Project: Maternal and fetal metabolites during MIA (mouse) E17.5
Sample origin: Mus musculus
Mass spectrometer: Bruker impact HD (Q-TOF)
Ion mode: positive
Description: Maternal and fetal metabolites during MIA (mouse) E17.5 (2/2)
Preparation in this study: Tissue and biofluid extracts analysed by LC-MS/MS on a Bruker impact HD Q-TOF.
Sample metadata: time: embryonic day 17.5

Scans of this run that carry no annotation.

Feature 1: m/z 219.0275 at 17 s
120.9657 ... 146 | 122.9183 ... 79 | 162.9545 ... 64
177.0079 ... 101 | 219.0244 ... 999

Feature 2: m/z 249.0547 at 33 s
88.0425 ... 51 | 100.0231 ... 43 | 131.0035 ... 29
146.0266 ... 174 | 148.0216 ... 30 | 150.0550 ... 28
153.0408 ... 24 | 157.0458 ... 56 | 162.0222 ... 38
189.0432 ... 25 | 203.0502 ... 999 | 204.0556 ... 28
205.0495 ... 42 | 227.9184 ... 30 | 229.0306 ... 26
231.0478 ... 86 | 233.0234 ... 26 | 249.0545 ... 515

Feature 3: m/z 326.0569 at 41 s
130.0508 ... 90 | 133.0187 ... 95 | 136.0397 ... 53
151.0585 ... 88 | 156.0064 ... 53 | 176.9821 ... 81
178.0203 ... 53 | 196.9782 ... 58 | 198.0357 ... 111
212.0221 ... 74 | 235.9874 ... 69 | 257.0757 ... 168
265.0189 ... 62 | 267.2788 ... 65 | 319.0458 ... 72
324.2668 ... 60 | 324.3893 ... 55 | 326.0577 ... 999

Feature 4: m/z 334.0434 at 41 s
84.0465 ... 174 | 130.0523 ... 329 | 136.0391 ... 99
164.9912 ... 108 | 186.9975 ... 108 | 206.0329 ... 135
231.0448 ... 111 | 245.0613 ... 126 | 258.9908 ... 132
259.0094 ... 108 | 262.0542 ... 99 | 284.0375 ... 114
290.9677 ... 206 | 297.0219 ... 105 | 298.9856 ... 120
309.9085 ... 242 | 326.0408 ... 174 | 334.0467 ... 999

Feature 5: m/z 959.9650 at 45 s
188.0887 ... 130 | 358.9225 ... 126 | 420.9027 ... 103
467.0135 ... 185 | 509.8108 ... 122 | 518.7581 ... 166
562.4154 ... 112 | 599.9464 ... 108 | 612.8385 ... 117
655.9360 ... 130 | 679.6823 ... 130 | 719.4162 ... 103
767.7368 ... 112 | 775.8015 ... 122 | 921.9937 ... 130
922.0425 ... 162 | 958.0073 ... 405 | 959.9628 ... 999

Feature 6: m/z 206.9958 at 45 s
98.9770 ... 174 | 100.9790 ... 52 | 113.9624 ... 113
130.9999 ... 178 | 133.9630 ... 91 | 136.9552 ... 291
148.9840 ... 56 | 149.0620 ... 148 | 150.9736 ... 126
164.0057 ... 122 | 164.9822 ... 230 | 165.0060 ... 122
165.9652 ... 104 | 176.9798 ... 135 | 177.9936 ... 104
178.9626 ... 187 | 196.9945 ... 143 | 206.9980 ... 999

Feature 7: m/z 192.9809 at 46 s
90.9017 ... 107 | 108.9602 ... 136 | 130.9632 ... 66
132.9614 ... 450 | 135.0446 ... 182 | 149.9641 ... 161
150.9696 ... 442 | 153.9790 ... 83 | 155.9768 ... 136
156.9559 ... 215 | 164.0289 ... 116 | 167.0210 ... 87
168.9502 ... 83 | 168.9856 ... 66 | 173.9413 ... 107
173.9580 ... 111 | 174.9879 ... 66 | 192.9811 ... 999

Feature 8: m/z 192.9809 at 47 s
98.9734 ... 99 | 100.0221 ... 89 | 101.9711 ... 123
132.9586 ... 426 | 133.0242 ... 68 | 142.9580 ... 119
148.9868 ... 140 | 150.9691 ... 170 | 150.9897 ... 89
153.9743 ... 170 | 164.9893 ... 116 | 165.0093 ... 102
167.9719 ... 82 | 170.0643 ... 116 | 174.9638 ... 194
174.9894 ... 82 | 176.9727 ... 85 | 192.9809 ... 999

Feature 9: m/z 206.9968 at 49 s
106.9466 ... 106 | 134.9728 ... 68 | 144.9653 ... 100
146.9177 ... 65 | 146.9765 ... 71 | 150.9695 ... 106
161.0133 ... 62 | 162.9675 ... 65 | 164.9836 ... 317
173.9825 ... 62 | 174.9799 ... 56 | 176.9769 ... 82
178.9637 ... 71 | 189.0083 ... 176 | 197.0269 ... 71
198.9675 ... 88 | 203.9427 ... 65 | 206.9978 ... 999

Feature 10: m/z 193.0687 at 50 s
88.0225 ... 105 | 98.9770 ... 61 | 106.0058 ... 59
132.9575 ... 177 | 135.0076 ... 74 | 136.0625 ... 999
137.0695 ... 52 | 146.9763 ... 54 | 148.9963 ... 54
150.9670 ... 137 | 164.9854 ... 305 | 168.9880 ... 59
170.0648 ... 779 | 173.9658 ... 174 | 173.9848 ... 83
174.9920 ... 70 | 175.0222 ... 90 | 193.0726 ... 349

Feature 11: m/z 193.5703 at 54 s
89.0608 ... 102 | 98.9740 ... 87 | 119.0007 ... 98
130.9655 ... 76 | 132.9576 ... 84 | 133.0842 ... 91
135.0451 ... 84 | 136.0620 ... 330 | 141.9682 ... 80
146.9801 ... 120 | 148.9886 ... 73 | 150.9681 ... 254
164.9866 ... 596 | 170.0660 ... 999 | 170.9515 ... 80
171.9898 ... 254 | 173.0476 ... 94 | 174.9671 ... 113

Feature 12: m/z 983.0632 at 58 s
387.3926 ... 100 | 409.6931 ... 59 | 456.6835 ... 56
487.9845 ... 59 | 550.3124 ... 64 | 583.7608 ... 61
666.8558 ... 75 | 736.9897 ... 64 | 754.7321 ... 56
760.5679 ... 56 | 795.2571 ... 89 | 806.0418 ... 67
813.3884 ... 59 | 852.7849 ... 70 | 921.6677 ... 64
922.0190 ... 999 | 922.9218 ... 117 | 923.0248 ... 312

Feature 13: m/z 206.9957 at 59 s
120.0655 ... 58 | 132.9617 ... 113 | 142.9984 ... 58
148.9734 ... 76 | 149.9600 ... 58 | 152.9690 ... 83
159.9393 ... 60 | 163.0082 ... 58 | 163.9611 ... 78
165.1119 ... 67 | 174.9698 ... 78 | 177.9823 ... 74
180.9846 ... 60 | 184.9893 ... 97 | 188.9864 ... 102
189.0076 ... 60 | 194.9887 ... 62 | 206.9957 ... 999

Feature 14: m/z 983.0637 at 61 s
169.9555 ... 53 | 175.9855 ... 72 | 239.0945 ... 72
291.0684 ... 72 | 441.9242 ... 74 | 484.0118 ... 98
594.8761 ... 56 | 790.0060 ... 53 | 814.9198 ... 61
834.2803 ... 156 | 835.1122 ... 58 | 901.2159 ... 58
922.0136 ... 999 | 922.1417 ... 72 | 922.9606 ... 77
923.0031 ... 103 | 929.6605 ... 64 | 978.7507 ... 64

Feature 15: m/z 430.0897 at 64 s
136.0612 ... 127 | 137.0465 ... 999 | 138.0459 ... 155
208.9774 ... 228 | 232.0210 ... 72 | 236.9749 ... 90
250.9866 ... 227 | 253.0276 ... 147 | 269.0919 ... 122
297.0445 ... 67 | 298.0501 ... 187 | 299.0519 ... 142
327.0050 ... 737 | 328.0055 ... 171 | 345.0132 ... 499
346.0186 ... 88 | 347.0139 ... 70 | 364.0626 ... 103

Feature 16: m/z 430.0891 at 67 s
137.0467 ... 999 | 207.0023 ... 102 | 208.9756 ... 450
226.9850 ... 94 | 232.0248 ... 472 | 250.9888 ... 155
269.0024 ... 92 | 298.0466 ... 372 | 311.0297 ... 99
323.0019 ... 94 | 323.9984 ... 123 | 327.0054 ... 772
328.0122 ... 160 | 344.0591 ... 189 | 345.0177 ... 590
347.0185 ... 133 | 365.0848 ... 94 | 428.0296 ... 128

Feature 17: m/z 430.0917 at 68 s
76.1115 ... 155 | 87.0493 ... 122 | 133.0473 ... 141
137.0462 ... 999 | 138.0613 ... 158 | 208.9774 ... 246
218.9790 ... 135 | 232.0236 ... 243 | 236.9712 ... 181
250.9853 ... 434 | 251.9921 ... 141 | 257.0477 ... 164
311.0245 ... 131 | 323.0056 ... 194 | 327.0057 ... 664
328.0059 ... 138 | 345.0162 ... 601 | 364.0835 ... 230

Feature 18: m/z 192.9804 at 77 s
90.9431 ... 97 | 98.9771 ... 111 | 114.9623 ... 122
115.0527 ... 86 | 116.9633 ... 75 | 116.9849 ... 86
132.9377 ... 79 | 132.9554 ... 295 | 133.9600 ... 75
134.9710 ... 83 | 148.9710 ... 79 | 148.9933 ... 111
149.9584 ... 101 | 150.9695 ... 826 | 158.9500 ... 97
164.9841 ... 406 | 168.9815 ... 234 | 192.9786 ... 999

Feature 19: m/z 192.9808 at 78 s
100.9656 ... 114 | 100.9944 ... 118 | 118.9727 ... 86
131.9281 ... 78 | 132.9350 ... 139 | 132.9602 ... 724
135.0464 ... 71 | 142.9565 ... 157 | 146.9720 ... 82
148.9736 ... 139 | 150.9688 ... 853 | 151.0446 ... 71
155.9809 ... 78 | 165.9961 ... 100 | 168.9851 ... 118
174.9672 ... 111 | 175.9820 ... 103 | 192.9785 ... 999

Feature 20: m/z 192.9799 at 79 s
100.9710 ... 105 | 105.0734 ... 126 | 132.9619 ... 430
146.9998 ... 75 | 147.9933 ... 72 | 148.9871 ... 93
149.9801 ... 78 | 150.9676 ... 373 | 164.9866 ... 313
165.0257 ... 93 | 167.0361 ... 120 | 173.9618 ... 153
174.9718 ... 156 | 175.1346 ... 69 | 177.0072 ... 111
181.0681 ... 84 | 191.0222 ... 72 | 192.9804 ... 999

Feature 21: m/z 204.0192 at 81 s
112.9869 ... 116 | 116.9864 ... 138 | 139.9603 ... 97
140.0010 ... 213 | 142.0052 ... 127 | 144.9821 ... 303
157.0193 ... 172 | 158.0149 ... 288 | 158.9732 ... 217
158.9960 ... 120 | 163.9402 ... 105 | 174.9874 ... 116
175.9895 ... 131 | 176.9869 ... 999 | 181.0005 ... 105
187.0762 ... 105 | 194.9975 ... 131 | 195.0190 ... 348

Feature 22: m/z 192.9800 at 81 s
105.9649 ... 86 | 130.9998 ... 107 | 131.9303 ... 114
131.9772 ... 79 | 132.0668 ... 79 | 132.9612 ... 527
134.9979 ... 100 | 135.0485 ... 169 | 148.9944 ... 103
150.9690 ... 403 | 159.0995 ... 86 | 164.9827 ... 465
168.9828 ... 124 | 173.9588 ... 190 | 173.9803 ... 76
174.9899 ... 124 | 183.0175 ... 169 | 192.9797 ... 999

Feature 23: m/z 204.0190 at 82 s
84.9592 ... 141 | 98.9769 ... 233 | 126.0568 ... 128
132.9603 ... 269 | 144.9803 ... 429 | 150.9709 ... 205
158.0166 ... 128 | 158.9752 ... 511 | 159.9873 ... 146
162.9876 ... 210 | 163.0259 ... 169 | 174.9871 ... 196
176.0251 ... 224 | 176.9861 ... 999 | 177.9748 ... 219
179.9207 ... 137 | 181.0233 ... 128 | 195.0300 ... 155

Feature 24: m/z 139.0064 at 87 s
78.9876 ... 80 | 80.9460 ... 53 | 98.9756 ... 539
116.0023 ... 80 | 116.9911 ... 243 | 118.0073 ... 119
120.9939 ... 133 | 129.9449 ... 119 | 134.9976 ... 119
136.0235 ... 146 | 136.9310 ... 124 | 139.0074 ... 999

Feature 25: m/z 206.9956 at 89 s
114.9500 ... 122 | 123.9664 ... 84 | 137.0273 ... 95
144.9605 ... 125 | 145.9645 ... 78 | 146.9948 ... 71
147.9780 ... 108 | 150.9675 ... 142 | 158.0210 ... 111
158.9720 ... 91 | 162.9973 ... 95 | 165.9881 ... 118
178.9980 ... 74 | 183.0090 ... 98 | 184.9891 ... 111
191.0686 ... 78 | 198.9902 ... 74 | 206.9965 ... 999

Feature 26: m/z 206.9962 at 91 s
123.9555 ... 91 | 132.9578 ... 190 | 134.9744 ... 43
143.9617 ... 79 | 161.9695 ... 63 | 162.9705 ... 63
162.9880 ... 142 | 164.9840 ... 158 | 165.9998 ... 59
169.9930 ... 111 | 178.9593 ... 87 | 183.0172 ... 182
206.9965 ... 999

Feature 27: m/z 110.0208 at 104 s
77.9977 ... 252 | 87.0051 ... 999 | 87.0670 ... 84
95.0142 ... 168 | 95.9716 ... 95 | 96.0096 ... 631
98.9770 ... 131 | 99.0162 ... 137 | 99.9470 ... 131
108.0091 ... 184

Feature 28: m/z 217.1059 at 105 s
111.9850 ... 68 | 116.9826 ... 89 | 132.9581 ... 152
149.0155 ... 97 | 150.9687 ... 107 | 155.9738 ... 383
162.0205 ... 58 | 170.9796 ... 60 | 173.9835 ... 729
174.9685 ... 110 | 175.9883 ... 73 | 177.0855 ... 60
192.9868 ... 71 | 193.9901 ... 66 | 194.8247 ... 60
195.0165 ... 87 | 211.0125 ... 84 | 217.1043 ... 999

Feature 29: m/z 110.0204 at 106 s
87.0046 ... 999 | 95.0136 ... 218 | 95.0599 ... 201
96.0104 ... 459 | 96.0954 ... 121 | 99.0142 ... 224
99.9485 ... 190

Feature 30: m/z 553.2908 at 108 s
115.9619 ... 164 | 129.1027 ... 221 | 133.9706 ... 230
146.0987 ... 172 | 249.1442 ... 177 | 329.1949 ... 345
347.9163 ... 168 | 373.8758 ... 195 | 383.6709 ... 208
393.1883 ... 221 | 413.9340 ... 186 | 468.7787 ... 199
471.3175 ... 186 | 522.5087 ... 195 | 526.9971 ... 999
537.0082 ... 177 | 551.4634 ... 168 | 553.2886 ... 663
